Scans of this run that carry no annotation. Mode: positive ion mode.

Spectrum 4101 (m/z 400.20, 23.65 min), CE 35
382.03   31%
381.11   39%
380.48   5%
364.05   22%
363.12   26%
346.20   6%
345.07   6%
255.02   2%
238.09   2%
237.20   3%
189.16   2%
146.10   5%
145.00   100%
127.09   25%

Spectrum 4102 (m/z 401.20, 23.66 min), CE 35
383.04   83%
382.38   14%
365.01   52%
347.21   12%
346.54   2%
259.16   1%
257.12   5%
239.14   6%
221.19   1%
189.06   2%
146.09   9%
144.99   100%
128.07   2%
126.97   25%

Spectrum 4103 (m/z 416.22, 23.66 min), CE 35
400.99   100%
399.96   46%
399.23   4%
383.11   2%
374.35   32%
373.32   78%
372.28   20%
365.13   2%
355.35   2%
332.28   2%
331.25   5%
330.36   2%
229.18   2%
145.05   2%

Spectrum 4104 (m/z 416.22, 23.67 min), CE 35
400.01   100%
399.23   24%
382.14   3%
373.29   8%
372.34   16%
371.35   5%
364.08   1%
144.96   2%

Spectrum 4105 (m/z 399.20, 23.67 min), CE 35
381.07   81%
380.16   21%
363.14   41%
362.37   8%
355.35   4%
353.15   3%
345.21   16%
336.35   3%
258.99   3%
255.00   5%
237.18   5%
145.88   5%
144.96   100%
127.01   35%

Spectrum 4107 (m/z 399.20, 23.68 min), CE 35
383.04   22%
381.96   56%
365.11   15%
364.16   29%
363.54   4%
347.12   3%
346.13   6%
256.06   2%
239.21   2%
238.17   3%
189.10   3%
146.03   6%
145.01   100%
127.04   25%

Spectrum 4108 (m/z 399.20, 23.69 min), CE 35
382.24   44%
381.47   21%
368.39   6%
364.10   35%
355.18   7%
346.27   17%
311.16   7%
275.30   9%
273.98   8%
260.28   7%
238.25   4%
146.10   12%
144.95   100%
127.02   27%

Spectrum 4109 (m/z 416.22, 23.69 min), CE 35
401.01   78%
400.18   56%
399.40   12%
383.13   2%
374.29   53%
373.23   100%
372.25   26%
365.08   2%
355.30   5%
332.35   2%
331.34   5%
330.25   2%
229.15   2%
144.98   2%

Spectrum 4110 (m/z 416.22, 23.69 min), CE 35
400.17   100%
399.39   37%
382.05   2%
373.39   13%
372.28   20%
371.24   5%
364.22   3%
145.02   1%

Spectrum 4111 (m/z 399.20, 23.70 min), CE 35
390.11   4%
381.17   81%
380.41   29%
363.22   42%
362.45   12%
353.30   6%
345.16   9%
317.53   4%
275.28   6%
259.18   4%
237.18   7%
146.13   4%
144.99   100%
127.03   28%

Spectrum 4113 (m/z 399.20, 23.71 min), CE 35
383.04   23%
382.06   59%
380.77   3%
365.09   18%
364.00   34%
347.17   2%
346.19   8%
256.09   3%
239.18   3%
238.10   4%
189.11   2%
146.05   6%
145.03   100%
127.07   23%

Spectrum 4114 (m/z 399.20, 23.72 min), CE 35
391.68   15%
390.83   11%
382.20   86%
381.48   71%
364.16   43%
363.47   13%
355.12   13%
337.23   17%
328.92   11%
311.80   11%
293.27   11%
222.22   10%
145.03   100%
127.10   17%

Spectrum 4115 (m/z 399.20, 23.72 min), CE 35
381.15   65%
380.15   27%
366.32   3%
363.11   32%
362.22   9%
354.28   6%
353.18   9%
345.14   11%
274.32   5%
255.18   4%
237.08   5%
146.12   5%
145.01   100%
127.00   22%

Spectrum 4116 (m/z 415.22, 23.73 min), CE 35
407.51   1%
399.94   100%
398.45   2%
381.99   3%
381.20   2%
373.26   9%
372.23   11%
371.22   3%
364.14   2%
145.10   1%

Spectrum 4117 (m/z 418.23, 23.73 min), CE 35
408.68   3%
401.07   100%
400.29   74%
399.47   16%
383.25   3%
374.32   37%
373.33   86%
372.37   21%
371.37   3%
364.85   3%
355.16   13%
337.36   6%
331.42   3%
144.99   2%

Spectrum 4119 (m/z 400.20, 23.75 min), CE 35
382.00   37%
381.04   50%
380.44   6%
364.06   20%
363.13   30%
346.27   6%
345.14   5%
275.33   2%
238.24   3%
237.17   3%
189.20   3%
146.09   5%
144.94   100%
127.03   25%

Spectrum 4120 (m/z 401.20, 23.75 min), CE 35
392.60   10%
391.56   13%
384.07   11%
383.13   95%
382.25   72%
365.10   36%
364.16   25%
355.05   22%
346.92   8%
336.98   11%
319.39   8%
146.03   15%
145.02   100%
127.12   21%

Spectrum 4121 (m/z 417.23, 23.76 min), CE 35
408.01   2%
400.03   100%
399.37   21%
398.68   7%
384.32   2%
381.96   3%
380.98   3%
373.31   13%
372.24   15%
371.10   9%
364.21   2%
353.16   2%
330.47   1%
144.99   2%

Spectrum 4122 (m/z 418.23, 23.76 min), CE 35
408.49   2%
401.06   100%
400.33   33%
399.44   7%
386.31   3%
383.21   3%
381.93   2%
374.24   16%
373.24   28%
372.32   8%
355.32   10%
354.67   3%
337.32   5%
145.03   2%

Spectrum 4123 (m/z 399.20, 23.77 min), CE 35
389.76   17%
382.20   10%
381.24   98%
380.54   58%
379.76   11%
363.17   40%
362.51   14%
353.45   18%
352.69   12%
337.73   8%
307.35   9%
275.39   11%
145.08   100%
126.97   31%

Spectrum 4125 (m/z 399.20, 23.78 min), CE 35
384.10   7%
383.05   53%
382.09   89%
381.36   13%
365.08   24%
364.04   34%
355.12   7%
346.29   9%
255.11   7%
254.09   9%
235.95   7%
145.98   8%
145.02   100%
127.07   27%

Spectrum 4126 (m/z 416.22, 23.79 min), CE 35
409.40   4%
400.99   100%
400.30   31%
399.49   8%
386.19   3%
383.29   4%
382.39   6%
374.39   20%
373.33   43%
372.34   5%
355.22   28%
337.37   12%
331.26   3%
326.48   5%

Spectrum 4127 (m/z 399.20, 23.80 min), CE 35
391.26   8%
390.43   8%
383.35   11%
382.11   100%
381.44   38%
380.83   22%
364.30   27%
363.54   12%
355.34   12%
354.71   12%
337.31   15%
146.14   7%
144.98   93%
127.12   17%

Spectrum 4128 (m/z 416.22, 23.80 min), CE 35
407.53   4%
400.02   100%
399.19   62%
385.28   5%
384.02   6%
381.97   7%
381.18   4%
373.21   29%
372.21   37%
371.07   13%
364.08   4%
354.39   4%
325.85   8%
249.21   4%

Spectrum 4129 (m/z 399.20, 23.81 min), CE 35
389.83   20%
382.06   8%
381.13   100%
380.25   32%
367.45   12%
363.17   23%
362.46   9%
354.19   11%
353.25   12%
345.03   9%
275.27   10%
253.17   11%
144.98   58%
127.06   15%

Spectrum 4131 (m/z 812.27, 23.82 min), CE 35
450.29   14%
449.21   20%
448.26   25%
447.22   15%
368.21   10%
367.18   19%
366.15   19%
365.13   13%
270.15   16%
269.21   49%
268.21   85%
267.26   100%
266.20   58%
265.17   24%

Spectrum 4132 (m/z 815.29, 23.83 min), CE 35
727.41   17%
450.36   16%
449.21   20%
448.26   19%
368.21   12%
367.19   19%
366.22   13%
272.17   8%
270.24   18%
269.23   56%
268.22   100%
267.22   67%
266.17   37%
265.05   8%

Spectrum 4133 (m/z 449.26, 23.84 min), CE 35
442.28   8%
433.28   100%
416.29   75%
415.56   22%
407.24   19%
406.31   48%
405.21   7%
398.24   33%
380.35   8%
328.16   9%
257.13   7%
256.06   21%
254.99   11%
143.20   9%

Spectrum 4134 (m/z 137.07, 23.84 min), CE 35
125.22   1%
120.06   7%
118.94   5%
115.92   1%
109.16   3%
108.12   1%
95.00   7%
91.06   4%
89.98   100%
81.05   5%

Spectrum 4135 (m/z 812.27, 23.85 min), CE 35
795.37   10%
450.21   10%
449.30   20%
448.22   19%
447.24   21%
367.25   13%
366.22   18%
365.19   18%
270.20   10%
269.24   35%
268.24   76%
267.23   100%
266.18   68%
265.16   37%

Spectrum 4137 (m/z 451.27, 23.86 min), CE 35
434.24   20%
433.22   63%
432.20   74%
416.15   100%
415.16   94%
414.48   40%
407.32   22%
405.31   26%
398.22   33%
397.20   41%
257.05   36%
255.99   77%
255.01   80%
253.98   29%

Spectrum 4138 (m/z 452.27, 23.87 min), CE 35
434.95   10%
434.26   96%
417.30   59%
416.59   27%
408.36   54%
407.38   100%
399.24   28%
389.32   9%
381.24   8%
364.36   8%
257.95   7%
257.05   23%
256.08   33%
255.04   12%

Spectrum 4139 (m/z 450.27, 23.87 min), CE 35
441.10   9%
432.98   12%
432.33   52%
415.21   71%
414.46   11%
406.29   23%
405.20   100%
397.21   30%
379.14   9%
369.13   11%
256.95   9%
256.09   26%
254.98   24%
253.89   20%

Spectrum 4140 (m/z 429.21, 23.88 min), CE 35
413.25   21%
412.20   19%
395.24   4%
394.17   3%
298.28   5%
270.22   3%
242.20   4%
217.15   13%
216.14   100%
176.12   6%
175.13   5%
159.09   8%
158.21   3%
157.24   5%

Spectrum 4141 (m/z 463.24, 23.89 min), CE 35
456.01   6%
448.05   60%
447.30   43%
446.47   15%
430.28   100%
429.45   19%
421.32   28%
420.22   73%
419.24   9%
412.46   8%
411.73   18%
394.10   6%
313.17   8%
171.36   12%

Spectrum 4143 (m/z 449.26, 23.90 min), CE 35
434.06   18%
433.22   37%
432.25   56%
416.29   74%
415.09   100%
407.24   22%
405.33   14%
398.26   30%
397.29   24%
257.08   38%
256.03   96%
255.03   97%
253.97   44%
161.15   15%

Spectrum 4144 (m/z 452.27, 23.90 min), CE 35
434.31   67%
417.16   53%
408.40   53%
407.28   100%
399.43   14%
398.81   7%
365.31   5%
364.43   5%
293.33   5%
258.07   8%
257.11   25%
256.05   35%
254.99   10%
237.79   6%

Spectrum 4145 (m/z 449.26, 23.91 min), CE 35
432.38   82%
415.41   78%
414.79   46%
406.42   33%
405.35   100%
404.00   18%
397.32   33%
386.88   18%
369.26   20%
361.22   19%
257.03   18%
256.04   40%
255.05   59%
254.02   26%

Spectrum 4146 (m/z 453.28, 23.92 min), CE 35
443.95   3%
435.25   36%
418.28   9%
417.65   7%
409.31   43%
408.29   100%
400.11   8%
390.30   5%
366.38   4%
294.16   4%
258.17   8%
257.08   15%
256.09   10%
239.14   3%

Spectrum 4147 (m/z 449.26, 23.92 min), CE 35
431.34   100%
430.69   16%
414.11   74%
413.18   32%
405.37   32%
404.28   97%
403.12   21%
396.18   38%
368.32   15%
360.46   15%
256.08   27%
255.09   53%
254.15   48%
253.46   45%

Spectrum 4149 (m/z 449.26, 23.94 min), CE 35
433.22   46%
432.25   36%
416.30   65%
415.35   58%
414.74   23%
407.35   20%
398.26   21%
397.18   22%
257.10   40%
256.05   100%
255.04   90%
254.16   47%
161.26   14%
160.26   11%

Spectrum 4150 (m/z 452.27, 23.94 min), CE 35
443.13   7%
435.25   9%
434.28   61%
417.23   77%
408.35   70%
407.32   100%
399.10   24%
363.28   6%
294.25   8%
293.20   7%
258.12   8%
257.00   42%
256.01   59%
255.01   20%

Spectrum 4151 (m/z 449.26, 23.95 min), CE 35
433.27   27%
432.43   100%
431.71   19%
415.20   93%
406.30   26%
405.30   48%
404.04   18%
397.21   35%
387.16   18%
369.23   21%
257.19   34%
256.11   71%
255.09   85%
254.02   32%

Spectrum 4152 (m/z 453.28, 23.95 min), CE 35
436.31   4%
435.37   36%
418.26   24%
417.17   3%
409.35   44%
408.36   100%
400.16   8%
382.22   3%
366.44   5%
365.62   4%
292.52   4%
258.13   10%
257.09   20%
256.10   17%

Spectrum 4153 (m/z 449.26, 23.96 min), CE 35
432.28   23%
431.54   100%
430.89   37%
414.27   98%
413.63   41%
404.27   45%
396.11   33%
386.23   29%
368.11   17%
256.18   35%
255.03   76%
253.98   76%
253.03   30%
237.06   23%

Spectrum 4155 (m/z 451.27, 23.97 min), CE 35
434.12   16%
433.13   44%
432.23   34%
416.19   46%
415.25   52%
414.49   13%
407.38   21%
405.31   15%
398.30   20%
397.44   19%
257.04   35%
256.12   82%
255.16   100%
254.14   47%

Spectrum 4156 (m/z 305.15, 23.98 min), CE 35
288.19   2%
287.13   100%
261.23   1%
260.24   1%
182.06   14%
170.08   5%
164.12   15%
152.12   7%
136.18   1%

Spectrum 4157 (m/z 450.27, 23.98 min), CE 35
440.69   13%
433.11   20%
432.23   100%
415.28   61%
414.47   23%
406.39   28%
405.22   37%
404.14   14%
397.18   19%
386.91   17%
369.15   13%
256.03   36%
255.10   46%
254.30   28%

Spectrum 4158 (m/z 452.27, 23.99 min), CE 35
442.99   8%
434.48   70%
433.41   8%
417.27   31%
416.52   9%
408.31   47%
407.25   100%
399.16   15%
363.54   6%
295.33   6%
257.78   7%
257.01   24%
256.01   32%
255.07   17%

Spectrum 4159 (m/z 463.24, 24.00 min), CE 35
456.13   7%
447.97   47%
447.26   37%
446.45   8%
430.23   100%
429.49   16%
428.82   6%
421.36   10%
420.36   22%
419.33   6%
411.97   22%
393.94   11%
313.33   6%
171.25   15%

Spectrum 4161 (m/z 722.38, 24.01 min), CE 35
693.38   9%
692.39   72%
691.39   100%
690.40   63%
689.47   12%
674.43   8%
580.44   11%
579.44   30%
578.40   33%
577.39   18%
562.38   13%
561.36   25%
560.42   25%
559.56   15%

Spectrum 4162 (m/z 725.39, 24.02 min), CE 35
707.38   4%
693.37   83%
692.38   100%
691.21   16%
675.44   11%
674.32   10%
581.46   7%
580.34   19%
579.37   20%
578.31   10%
563.39   8%
562.43   17%
561.49   22%
560.42   10%

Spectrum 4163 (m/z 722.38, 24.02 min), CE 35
705.32   5%
691.38   100%
690.33   89%
689.16   9%
673.37   10%
672.46   6%
579.40   11%
578.37   19%
577.40   21%
576.30   5%
562.38   4%
561.36   12%
560.33   21%
559.34   17%

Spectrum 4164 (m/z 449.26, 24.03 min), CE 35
441.87   13%
434.10   12%
433.23   66%
419.59   7%
416.06   24%
407.26   46%
406.31   100%
405.30   8%
398.30   9%
388.31   6%
370.09   7%
257.06   7%
256.11   17%
255.08   12%

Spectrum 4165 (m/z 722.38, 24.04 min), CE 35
704.46   8%
690.39   97%
689.60   100%
688.75   20%
672.36   15%
671.31   8%
579.35   7%
578.45   13%
577.38   29%
576.31   19%
561.35   7%
560.33   15%
559.34   26%
558.41   17%

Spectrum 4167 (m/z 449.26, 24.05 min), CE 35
434.10   12%
432.78   100%
431.59   20%
415.22   12%
408.30   16%
407.31   44%
406.34   19%
405.31   13%
397.27   8%
369.21   8%
257.07   11%
256.08   26%
255.07   28%
254.03   15%

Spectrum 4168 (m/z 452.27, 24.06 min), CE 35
443.24   2%
435.16   5%
434.22   12%
417.21   2%
416.53   2%
408.30   58%
407.27   100%
389.45   3%
380.97   2%
366.33   2%
365.41   4%
364.39   2%
250.20   2%
249.26   2%

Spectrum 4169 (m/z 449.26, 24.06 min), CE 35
441.08   8%
433.10   19%
432.31   80%
408.18   8%
406.36   49%
405.29   100%
387.37   6%
369.66   6%
368.98   11%
363.09   8%
351.28   10%
315.07   6%
299.36   6%
298.29   9%

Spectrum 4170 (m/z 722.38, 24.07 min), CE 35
706.25   6%
692.34   100%
691.34   82%
690.30   12%
674.45   13%
673.49   8%
580.54   11%
579.42   24%
578.34   20%
577.56   8%
562.44   10%
561.37   25%
560.42   17%
559.53   9%

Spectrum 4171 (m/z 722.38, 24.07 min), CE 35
705.31   9%
691.35   100%
690.35   60%
689.39   9%
673.32   14%
672.30   6%
580.43   6%
579.32   14%
578.33   19%
577.41   14%
562.47   5%
561.49   17%
560.40   28%
559.41   18%

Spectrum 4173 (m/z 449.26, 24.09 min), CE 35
432.86   100%
431.41   7%
415.11   6%
408.28   17%
407.33   33%
406.31   18%
405.29   8%
397.29   5%
379.21   7%
369.14   6%
257.01   6%
256.05   13%
255.16   21%
254.29   8%

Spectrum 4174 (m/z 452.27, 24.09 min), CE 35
435.30   2%
434.39   10%
433.63   1%
408.30   46%
407.33   100%
389.24   2%
365.39   3%
300.26   2%
293.22   2%
291.55   1%
285.34   1%
251.12   1%
249.28   1%
248.23   1%

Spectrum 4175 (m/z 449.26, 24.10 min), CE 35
433.20   12%
432.27   61%
417.25   6%
414.30   7%
406.38   52%
405.33   100%
404.72   8%
387.23   10%
373.40   6%
368.91   5%
363.23   6%
351.43   9%
299.21   18%
298.26   30%

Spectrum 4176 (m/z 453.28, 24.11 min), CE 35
435.29   15%
417.33   2%
409.35   47%
408.27   100%
390.09   1%
366.28   4%
365.37   2%
295.31   2%
294.22   3%
293.12   1%
257.05   2%
250.10   2%
249.24   1%
199.25   1%

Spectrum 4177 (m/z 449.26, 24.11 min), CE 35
439.77   17%
432.41   32%
431.26   76%
416.31   13%
405.32   37%
404.18   100%
402.47   11%
385.86   13%
367.62   14%
330.03   11%
317.70   10%
299.29   16%
298.29   17%
297.36   36%

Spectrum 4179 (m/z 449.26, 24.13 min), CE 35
434.08   31%
433.05   100%
432.38   67%
431.76   31%
415.30   14%
408.46   28%
407.31   79%
406.31   29%
405.35   13%
397.21   13%
257.04   12%
256.04   31%
255.06   37%
254.11   17%

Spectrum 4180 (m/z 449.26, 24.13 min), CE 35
441.15   29%
433.33   24%
432.30   85%
414.47   8%
413.78   10%
406.33   52%
405.23   100%
388.49   12%
387.21   22%
369.18   24%
316.31   9%
308.45   14%
299.34   18%
298.38   23%

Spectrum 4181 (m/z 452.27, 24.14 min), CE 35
442.99   3%
435.12   7%
434.28   21%
416.32   5%
408.33   59%
407.27   100%
389.10   3%
366.30   3%
365.42   4%
361.54   3%
300.22   6%
294.31   3%
271.26   3%
270.18   4%

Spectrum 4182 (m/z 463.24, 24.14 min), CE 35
455.70   3%
447.88   35%
447.02   11%
430.26   100%
429.46   17%
421.34   6%
420.28   21%
412.05   16%
402.24   3%
393.96   9%
383.33   2%
305.50   2%
257.14   3%
171.21   4%

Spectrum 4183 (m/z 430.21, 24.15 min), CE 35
412.21   100%
411.23   36%
394.30   12%
376.46   10%
288.17   10%
270.24   16%
269.26   12%
244.19   11%
176.11   15%
175.17   21%
174.18   11%
158.08   12%
157.18   14%
156.08   13%

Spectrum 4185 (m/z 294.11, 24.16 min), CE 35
277.23   12%
276.13   100%
275.14   95%
257.35   2%
250.23   1%
249.13   11%
248.14   34%
247.17   26%
231.14   5%
230.17   3%
205.08   2%
188.09   6%
159.13   3%
130.13   6%

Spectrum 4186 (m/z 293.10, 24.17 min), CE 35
275.06   100%
257.19   1%
249.22   1%
248.13   4%
247.13   25%
230.19   2%
205.09   1%
188.10   4%
176.07   1%
159.15   1%
130.09   3%

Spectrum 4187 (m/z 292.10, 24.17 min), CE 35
274.09   100%
256.16   1%
248.19   1%
247.13   4%
246.13   25%
229.18   2%
188.07   4%
175.18   1%
130.13   3%

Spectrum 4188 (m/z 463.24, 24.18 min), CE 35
448.24   14%
447.62   38%
446.92   17%
430.30   100%
429.68   39%
421.38   10%
420.44   16%
419.58   6%
412.20   29%
411.56   6%
393.98   16%
256.08   4%
174.21   4%
171.23   4%

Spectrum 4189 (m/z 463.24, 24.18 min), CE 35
446.69   68%
445.71   12%
429.23   100%
428.40   16%
419.28   20%
411.25   35%
410.60   9%
401.05   10%
393.15   16%
383.22   8%
256.03   11%
254.99   9%
171.16   16%
163.07   12%

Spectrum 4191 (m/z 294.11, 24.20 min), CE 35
277.10   10%
276.09   99%
275.13   100%
257.19   2%
249.20   9%
248.22   32%
247.12   30%
231.22   4%
230.11   2%
205.08   2%
189.19   2%
188.09   7%
159.17   2%
130.07   7%

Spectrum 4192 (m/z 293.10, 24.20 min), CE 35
275.11   100%
257.09   1%
249.22   1%
248.14   4%
247.12   25%
230.21   2%
205.17   1%
188.14   3%
176.01   1%
159.16   1%
130.17   3%

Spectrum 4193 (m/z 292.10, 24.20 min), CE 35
274.07   100%
256.23   1%
247.22   4%
246.20   27%
229.16   2%
188.09   4%
175.12   1%
159.18   2%
130.06   3%

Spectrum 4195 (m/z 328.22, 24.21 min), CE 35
318.95   34%
311.09   79%
310.24   100%
307.52   15%
305.41   24%
300.25   50%
299.43   27%
292.24   20%
286.27   17%
284.29   15%
283.23   78%
272.01   39%
265.15   23%
105.03   14%

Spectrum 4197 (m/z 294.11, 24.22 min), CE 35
277.17   10%
276.14   98%
275.17   100%
257.14   2%
249.12   7%
248.15   33%
247.17   28%
231.23   3%
230.19   2%
205.15   2%
188.11   7%
176.01   2%
159.18   2%
130.09   6%

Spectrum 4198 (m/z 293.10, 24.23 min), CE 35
275.11   100%
257.21   2%
249.16   1%
248.24   4%
247.16   25%
230.23   2%
205.25   1%
188.12   3%
175.94   1%
130.05   3%

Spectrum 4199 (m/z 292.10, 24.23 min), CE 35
274.11   100%
256.19   1%
248.23   1%
247.13   4%
246.14   26%
229.18   2%
188.12   4%
175.14   1%
159.05   2%
130.05   3%

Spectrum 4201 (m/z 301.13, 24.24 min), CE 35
285.10   100%
267.19   2%
258.21   4%
257.26   4%
256.21   23%
240.24   2%
214.24   1%
198.19   1%
197.25   2%
138.09   2%
137.17   1%

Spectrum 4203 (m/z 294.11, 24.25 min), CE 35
277.17   9%
276.11   92%
275.16   100%
249.19   9%
248.14   29%
247.17   24%
231.22   3%
230.15   2%
205.24   2%
189.25   2%
188.09   9%
177.05   1%
159.20   2%
130.09   5%

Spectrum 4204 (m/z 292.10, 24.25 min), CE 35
274.18   100%
256.09   1%
248.26   1%
247.15   4%
246.10   25%
229.16   2%
205.12   1%
188.10   4%
175.19   1%
159.13   1%
130.07   3%

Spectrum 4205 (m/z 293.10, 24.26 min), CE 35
275.17   100%
257.14   1%
249.20   1%
248.15   3%
247.14   25%
230.18   2%
205.08   1%
188.08   4%
176.07   1%
159.15   1%
130.01   3%

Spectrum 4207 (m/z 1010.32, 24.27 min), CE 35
993.75   22%
992.95   9%
980.77   10%
952.27   10%
844.58   8%
833.25   12%
832.16   25%
831.26   100%
830.11   97%
829.11   27%
733.47   8%
547.64   12%
367.23   12%
284.29   9%

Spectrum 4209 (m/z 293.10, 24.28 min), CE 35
276.18   79%
275.17   100%
274.15   98%
249.19   6%
248.18   31%
247.12   32%
246.15   28%
231.23   3%
230.15   4%
205.21   3%
188.08   13%
177.16   2%
159.14   5%
130.05   9%

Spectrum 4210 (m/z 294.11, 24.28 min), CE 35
276.14   100%
258.19   1%
249.19   5%
248.14   27%
231.24   2%
205.15   1%
188.11   3%
177.11   1%
159.16   1%
130.03   4%

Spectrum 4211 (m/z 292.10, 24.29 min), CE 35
274.10   100%
256.20   1%
248.23   1%
247.20   3%
246.22   27%
229.18   2%
205.18   1%
188.18   4%
175.19   1%
159.24   1%
130.05   3%

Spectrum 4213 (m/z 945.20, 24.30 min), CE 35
927.22   3%
926.08   1%
913.50   1%
911.36   2%
900.40   2%
899.18   2%
769.05   100%
623.31   3%
499.03   9%
447.20   13%
446.54   1%
323.13   12%
271.15   12%

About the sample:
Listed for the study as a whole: Medicago truncatula, blank sample
Instrument: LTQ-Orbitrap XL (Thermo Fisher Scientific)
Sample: treatment: 13C-labeled; organism: Medicago truncatula; cultivar: Jemalong A17
Title: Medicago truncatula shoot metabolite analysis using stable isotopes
